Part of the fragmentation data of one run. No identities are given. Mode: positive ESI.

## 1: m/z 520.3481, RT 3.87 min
100.942 130
131.072 191
133.086 999
134.088 179
135.090 138
139.042 166
177.113 162
179.123 61
191.090 114
198.075 158
250.147 130
267.060 134
297.105 110
304.165 219
331.905 183
345.849 231
346.074 110
378.990 183
379.354 175
396.833 158
396.988 183
409.416 65
410.234 138
413.247 122
434.521 162
449.986 102
450.844 187
454.829 171
454.923 203
457.729 97
458.794 138
472.832 126
480.475 179
481.226 146
506.954 142
517.196 102

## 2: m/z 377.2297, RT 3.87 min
130.047 436
159.121 521
164.917 521
167.112 211
171.059 394
179.208 183
197.082 352
199.104 718
202.985 521
222.980 549
230.007 774
240.894 563
250.912 408
251.938 591
275.865 563
288.161 295
295.953 549
307.912 605
317.176 563
317.889 338
319.189 535
338.859 591
339.053 408
341.807 422
346.871 591
350.167 535
354.231 239
354.886 619
375.152 492
375.197 999

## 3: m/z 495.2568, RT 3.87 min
177.101 697
204.052 999
251.108 523
255.155 523
301.125 364
310.172 428
311.140 206
312.215 412
316.124 270
330.123 285
333.142 761
348.177 381
348.411 571
360.250 396
360.816 491
370.886 808
374.794 523
387.457 95
390.857 761
410.811 618
435.217 460
438.238 602
442.930 476
476.687 349
493.263 682

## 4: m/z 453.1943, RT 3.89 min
205.052 152
209.078 146
213.080 137
248.106 228
261.110 140
263.118 665
264.120 121
265.137 285
267.132 131
275.117 234
277.134 216
278.132 231
292.144 131
293.183 128
303.112 134
306.123 137
307.141 158
320.022 140
321.121 999
322.128 510
324.134 131
328.145 213
331.115 146
338.149 243
339.149 249
353.041 125
360.137 128
362.155 140
381.148 134
383.183 131
408.152 361
409.154 334
409.192 185
418.149 143
451.201 128
451.250 853

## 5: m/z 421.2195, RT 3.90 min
89.868 226
92.035 137
128.982 163
177.083 142
180.893 216
205.131 231
250.925 273
255.133 158
267.145 226
290.874 158
293.848 179
296.344 226
310.235 174
314.206 195
322.859 294
326.844 184
330.927 74
338.874 221
340.918 147
344.067 231
344.873 137
344.899 152
347.172 131
349.181 142
350.857 205
378.189 158
382.903 268
390.873 205
397.194 231
415.241 47
415.748 121
419.001 89
419.185 205
419.221 999

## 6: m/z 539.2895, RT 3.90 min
97.024 700
123.042 916
127.084 516
207.017 483
213.127 516
228.074 516
234.171 599
267.122 599
302.959 883
336.895 466
350.939 716
355.198 366
362.422 416
368.961 433
370.055 599
371.941 633
378.174 466
383.382 999
389.140 599
395.479 899
397.008 366
404.471 550
426.917 550
433.962 383
451.195 500
451.483 766
455.790 583
467.322 666
510.560 616
510.992 383
537.226 516
537.270 500
537.323 450

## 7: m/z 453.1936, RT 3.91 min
235.095 30
248.106 74
251.121 50
260.105 51
263.115 191
264.119 61
265.134 59
275.110 37
277.133 181
278.136 49
291.147 43
292.144 163
293.145 50
304.124 35
321.123 999
322.127 293
323.128 50
338.151 152
339.152 48
345.128 33
363.136 36
372.135 66
379.172 42
380.168 34
390.145 44
408.152 145
409.157 37
418.132 45
425.181 62
436.148 46
451.253 67

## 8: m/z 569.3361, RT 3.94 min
177.104 450
287.054 566
325.044 832
333.023 450
339.145 583
345.072 549
345.124 766
354.778 999
361.445 683
371.013 500
380.876 716
388.284 583
407.042 666
419.066 616
437.081 616
442.867 450
445.901 649
463.055 516
470.766 633
471.185 716
472.504 949
475.164 500
482.782 549
486.212 516
487.679 516
507.269 433
512.527 433
518.488 666
526.239 533
556.325 433
566.824 732
567.118 749
567.298 566
567.345 583

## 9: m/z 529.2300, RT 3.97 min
119.054 253
136.074 614
137.080 249
156.959 171
181.097 205
204.115 171
236.100 249
248.105 424
252.128 210
258.949 214
263.125 249
271.152 200
316.355 273
321.122 999
322.126 692
338.148 741
340.161 190
349.203 200
363.169 268
364.186 185
365.817 244
366.125 210
389.811 190
395.210 249
400.956 180
405.809 219
407.024 180
423.142 200
429.372 175
438.952 185
439.175 200
455.202 307
457.368 263
484.192 336
485.187 322
497.157 175

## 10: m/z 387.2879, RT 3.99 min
46.983 70
60.924 70
61.968 56
71.904 39
74.885 56
101.850 56
129.095 62
135.116 72
149.025 86
157.019 58
178.120 668
179.120 53
181.083 64
187.113 59
196.134 61
205.131 999
206.134 140
209.064 48
223.133 67
224.917 62
228.008 76
257.121 73
279.883 41
280.089 73
283.876 53
284.934 73
294.842 66
309.206 56
316.847 48
318.884 59
322.123 69
325.910 62
329.961 87
336.928 55
361.282 42
372.905 61

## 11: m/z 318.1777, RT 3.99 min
140.108 175
141.134 236
146.006 130
178.119 143
178.134 179
183.111 155
191.900 171
195.028 155
196.089 151
205.060 167
205.094 232
205.132 999
205.169 188
206.136 290
213.083 143
219.107 281
219.936 208
220.891 163
228.089 175
234.909 245
243.208 135
248.178 143
251.954 135
258.914 204
261.148 147
263.020 188
268.895 200
273.892 192
301.374 163
302.211 126
305.890 236
315.661 204
316.153 155
316.180 143
316.670 143

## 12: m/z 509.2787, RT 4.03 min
95.009 856
166.080 492
167.076 507
182.017 222
186.121 777
205.121 571
235.776 745
267.884 602
275.902 619
293.899 555
304.850 460
322.852 492
335.818 460
342.813 619
365.315 444
398.854 571
398.906 666
406.776 428
409.155 872
410.771 475
423.241 571
426.843 602
428.041 492
443.815 619
448.793 365
450.224 650
474.804 714
494.073 444
504.248 349
507.237 999
507.281 587
507.312 619
507.610 270

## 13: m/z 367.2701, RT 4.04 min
100.896 104
121.109 38
124.062 148
127.041 113
136.917 142
143.018 91
145.063 135
147.115 91
152.049 98
156.136 161
156.155 170
157.014 161
157.144 135
162.950 113
178.127 142
183.149 328
185.114 999
186.116 132
186.137 135
189.090 120
204.884 145
205.130 359
229.941 120
232.936 113
248.902 135
250.922 57
252.878 161
263.925 123
283.075 88
290.962 129
294.118 186
294.862 98
307.193 104
317.201 50
337.092 120
337.217 98

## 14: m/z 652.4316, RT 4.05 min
109.075 533
109.901 127
131.071 322
133.086 999
177.109 432
181.115 279
195.123 305
221.142 220
222.164 406
313.208 356
322.058 356
322.094 347
394.968 178
420.045 220
441.277 229
470.136 254
477.044 152
479.255 322
480.445 220
494.804 229
495.765 322
503.805 491
508.206 110
518.678 271
520.811 288
520.901 406
531.677 288
533.592 245
570.336 110
583.319 313
593.307 288
602.906 313
635.396 237
649.294 262

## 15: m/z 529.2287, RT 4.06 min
135.070 58
136.077 148
230.123 58
256.260 64
263.115 57
265.132 118
272.063 66
277.131 102
289.118 58
292.146 172
305.159 63
321.124 999
322.128 184
323.123 64
324.135 63
334.099 75
338.152 264
339.152 61
341.234 63
344.226 67
349.121 86
350.123 69
379.146 69
393.893 66
395.184 76
399.117 69
427.283 64
429.220 63
436.037 61
440.196 70
455.205 76
456.202 164
466.182 57
482.787 83
484.188 342
485.193 126

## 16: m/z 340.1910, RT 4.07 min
121.104 566
129.136 616
133.088 583
157.078 699
192.883 566
205.137 850
226.005 616
226.223 733
228.200 733
229.893 716
236.106 516
248.109 599
253.907 649
263.127 583
268.924 683
273.895 616
276.077 666
279.091 466
282.951 749
285.112 533
289.955 999
291.869 533
292.904 883
299.908 749
303.302 583
320.168 683
325.227 566
329.191 649
338.171 466
338.332 683

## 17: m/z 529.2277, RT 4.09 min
119.054 50
123.040 42
136.075 195
146.057 64
180.880 40
241.148 52
251.114 41
260.110 46
263.117 68
264.122 46
269.777 40
273.131 46
277.131 107
278.139 42
292.147 164
293.094 43
321.122 999
322.126 320
323.124 54
338.149 288
339.154 111
340.170 64
372.152 43
395.171 50
404.358 42
426.005 55
440.194 138
455.203 50
466.173 69
467.182 48
484.186 248
485.179 137
485.988 43
495.152 56
502.215 48
512.180 63

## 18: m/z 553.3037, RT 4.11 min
133.975 412
154.941 382
193.082 412
198.148 382
296.152 216
329.029 167
335.198 392
338.896 402
371.254 245
372.148 392
375.323 323
377.841 196
385.098 441
418.024 441
426.847 255
442.846 402
446.464 392
450.553 460
466.225 323
467.305 460
472.824 274
477.492 157
479.346 265
485.230 216
488.400 372
494.184 323
497.801 265
498.041 225
524.186 372
531.833 372
533.404 402
551.193 412
551.229 480
551.302 999

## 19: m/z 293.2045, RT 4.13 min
103.039 245
112.994 209
113.060 219
153.056 214
169.048 229
171.067 265
175.112 224
182.941 290
183.151 229
184.114 285
193.121 708
194.083 866
202.128 413
207.130 280
208.098 235
211.127 219
211.234 224
212.093 999
213.101 245
220.137 224
226.070 214
230.105 703
230.975 245
231.105 280
233.900 296
239.106 622
241.021 240
243.947 240
244.087 209
247.100 235
248.112 484
250.119 229
258.116 219
270.919 250
281.006 214
283.169 235

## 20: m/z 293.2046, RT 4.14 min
83.899 127
111.010 127
143.008 149
155.085 127
156.138 342
157.012 132
157.143 141
160.134 185
175.117 146
185.120 232
189.073 190
193.120 160
193.231 135
194.085 753
195.089 127
198.072 132
198.126 146
198.959 130
202.128 251
211.132 306
212.096 999
213.097 226
213.941 124
216.081 138
224.881 149
226.118 138
230.106 659
230.929 149
239.108 301
243.124 127
244.946 163
248.114 613
257.116 475
262.897 157
265.154 141
274.126 127

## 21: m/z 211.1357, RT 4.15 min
96.932 295
106.960 365
111.048 374
114.122 287
127.000 426
134.943 374
139.040 356
143.945 400
143.986 295
147.035 382
149.008 321
151.110 339
152.142 469
153.056 643
154.159 391
155.057 304
157.089 382
158.970 382
160.974 365
164.968 382
169.066 426
169.128 374
170.149 348
171.068 695
171.096 313
174.973 339
175.060 330
175.113 295
189.994 339
190.080 434
193.118 886
194.084 999
194.165 365
194.981 513
195.088 304
207.092 304

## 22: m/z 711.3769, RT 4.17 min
148.972 137
171.195 121
217.076 102
238.799 102
265.135 118
294.220 94
320.695 123
321.124 402
322.125 179
323.124 112
338.149 932
339.152 236
349.125 99
399.307 102
428.197 107
466.180 177
467.186 102
467.212 94
483.228 112
484.184 268
485.203 195
501.214 555
502.221 115
502.269 102
512.190 139
513.182 220
520.951 107
529.208 999
530.209 335
531.216 163
532.235 99
589.107 161
601.592 131
629.066 112
670.161 99
684.925 115

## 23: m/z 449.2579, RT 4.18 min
112.084 242
168.068 266
178.112 248
179.123 218
189.123 272
203.774 309
205.134 436
230.162 230
240.091 236
241.092 188
254.117 182
258.097 999
262.088 212
267.048 315
267.101 618
267.139 242
268.099 285
270.140 194
274.103 248
276.110 369
285.110 708
286.108 315
289.132 206
305.754 388
312.807 260
314.852 260
320.108 218
323.868 224
326.880 230
331.144 194
338.204 212
362.145 224
381.168 224
389.234 236
420.947 236
447.214 194

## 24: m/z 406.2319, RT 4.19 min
81.880 383
102.063 315
133.091 999
144.077 548
175.097 315
177.110 308
178.115 308
192.068 330
205.131 533
206.142 323
214.145 330
221.099 774
221.142 323
222.113 315
225.114 533
227.119 458
239.935 330
293.177 345
306.158 330
311.791 330
321.106 361
336.866 383
338.651 315
339.923 361
344.891 361
349.178 398
358.843 353
361.252 330
361.964 323
374.903 353
376.176 383
396.152 383
403.204 368
403.718 616
404.215 383
404.715 330

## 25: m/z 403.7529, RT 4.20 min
97.026 581
113.070 465
114.127 511
125.019 592
133.090 999
135.012 441
144.072 534
146.083 639
164.920 395
166.090 615
177.112 441
188.100 720
197.021 615
200.162 465
220.096 465
221.108 639
222.135 557
237.107 523
239.171 546
249.138 546
278.211 418
287.128 476
291.183 395
331.383 441
338.896 453
342.070 615
350.868 569
369.186 546
375.929 569
381.195 697
397.056 500
401.315 395

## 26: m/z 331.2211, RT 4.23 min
117.022 655
129.028 724
132.011 913
136.924 844
151.113 827
153.091 552
156.976 879
162.963 637
171.007 672
181.075 844
200.985 689
201.078 672
212.927 999
215.023 637
221.169 534
231.054 706
235.941 879
240.169 706
240.935 258
241.105 603
242.145 655
268.934 637
273.151 465
276.918 620
289.921 586
290.905 620
291.149 552
302.374 603
304.808 517
310.885 637
313.928 379
326.884 465
329.181 603

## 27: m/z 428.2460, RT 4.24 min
102.089 525
113.058 397
133.085 640
144.079 487
148.111 589
175.102 666
237.144 397
248.128 500
300.964 461
307.117 692
311.194 589
312.202 435
331.173 551
335.815 525
336.917 397
339.876 653
348.378 474
351.249 423
360.133 474
366.892 538
371.320 397
378.116 525
383.402 423
384.989 653
388.865 474
391.704 461
392.402 512
425.209 602
425.718 999
425.755 538
426.211 589

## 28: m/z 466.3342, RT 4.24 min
131.086 401
145.100 319
147.148 442
157.099 401
158.083 336
168.061 311
191.090 311
212.172 360
212.918 336
213.160 606
213.181 360
226.169 426
227.136 524
227.179 565
238.144 393
241.153 401
253.156 491
255.146 336
281.016 311
301.116 311
309.227 369
319.026 459
319.237 975
331.220 369
335.138 901
335.177 352
337.255 999
337.283 360
345.927 393
352.152 467
352.832 410
379.177 319
385.384 336
412.287 442
418.855 450
421.690 369

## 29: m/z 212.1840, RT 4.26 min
96.052 203
97.991 414
98.955 471
105.920 382
106.963 479
109.099 325
111.107 122
114.125 390
119.041 309
120.956 341
122.974 382
126.134 406
128.982 300
131.032 390
131.933 366
131.981 268
133.065 300
134.068 171
134.940 406
136.073 341
136.920 227
136.952 260
138.969 390
140.962 374
142.970 211
152.144 999
163.016 244
163.960 414
167.149 292
170.152 357
170.929 341
184.109 284
197.010 447
202.948 382
210.194 284
212.184 227

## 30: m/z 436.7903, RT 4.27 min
75.923 459
107.049 471
123.117 551
133.086 999
144.082 517
155.092 597
177.111 551
179.118 425
188.098 597
227.068 540
255.127 448
261.123 505
265.152 459
277.107 425
286.134 689
298.897 425
299.998 574
300.280 379
305.198 643
307.207 436
325.206 425
327.007 413
327.111 436
327.839 402
328.975 482
351.185 367
358.259 391
366.865 666
387.187 402
392.808 402
395.883 528
406.355 402
415.071 505
420.424 436
434.270 413
435.229 654

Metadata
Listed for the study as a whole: Acropora, Porites
Acquired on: maXis
Preparation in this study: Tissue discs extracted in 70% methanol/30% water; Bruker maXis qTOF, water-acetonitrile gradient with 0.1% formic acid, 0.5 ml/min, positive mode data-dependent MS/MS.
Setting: Starbuck island
Transect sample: B
Method: maXis qTOF positive mode
Extract: 70% methanol
Material: coral or algae tissue disc
Project: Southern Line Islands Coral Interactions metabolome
